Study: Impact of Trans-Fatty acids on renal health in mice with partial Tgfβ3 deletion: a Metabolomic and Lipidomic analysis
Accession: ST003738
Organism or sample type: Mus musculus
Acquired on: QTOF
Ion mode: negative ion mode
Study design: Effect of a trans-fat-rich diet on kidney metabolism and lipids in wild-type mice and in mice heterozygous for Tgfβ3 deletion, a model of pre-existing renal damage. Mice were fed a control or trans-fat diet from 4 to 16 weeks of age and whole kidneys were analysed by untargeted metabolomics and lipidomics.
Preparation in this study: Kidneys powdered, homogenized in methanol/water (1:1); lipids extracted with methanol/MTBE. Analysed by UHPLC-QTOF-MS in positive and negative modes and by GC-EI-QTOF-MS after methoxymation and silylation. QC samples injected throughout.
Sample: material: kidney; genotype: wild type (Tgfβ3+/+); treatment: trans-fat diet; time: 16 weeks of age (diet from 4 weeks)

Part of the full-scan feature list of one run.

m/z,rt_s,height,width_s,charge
232.892,1369,1.9e3,61,-
550.973,1369,1.7e3,124,-
56.943,1369,1.5e3,27,-
120.991,1369,1.4e3,73,-
794.623,1369,1.3e3,6,-
624.962,1369,1.1e3,15,-
444.973,1370,2.6e3,83,-
236.950,1370,1.8e3,8,-
321.941,1370,1.3e3,8,-
123.878,1370,1.2e3,22,-
1347.228,1370,1.1e3,59,1
206.942,1370,1.0e3,28,-
248.964,1371,1.7e3,86,-
612.967,1371,1.4e3,83,-
545.969,1371,1.3e3,17,-
89.924,1371,1.1e3,15,-
175.873,1372,1.5e3,47,-
662.964,1372,1.3e3,107,-
592.965,1373,2.2e3,125,-
303.862,1373,1.3e3,76,-
466.828,1373,1.2e3,51,-
1346.226,1373,1.1e3,50,-
581.967,1374,3.4e3,113,-
168.990,1374,2.6e3,106,-
595.966,1374,1.9e3,84,-
626.970,1374,1.2e3,81,-
484.810,1374,1.1e3,10,-
255.009,1374,1.1e3,8,-
150.914,1375,1.1e3,12,-
84.939,1375,1.0e3,12,-
631.964,1376,2.8e3,163,-
222.981,1376,1.9e3,149,-
280.893,1376,1.2e3,26,-
181.992,1377,1.9e3,123,-
122.976,1377,1.5e3,64,-
352.924,1377,1.2e3,27,-
650.966,1378,2.0e3,131,-
412.894,1378,1.1e3,25,-
157.931,1378,1.1e3,24,-
806.066,1379,1.1e3,99,-
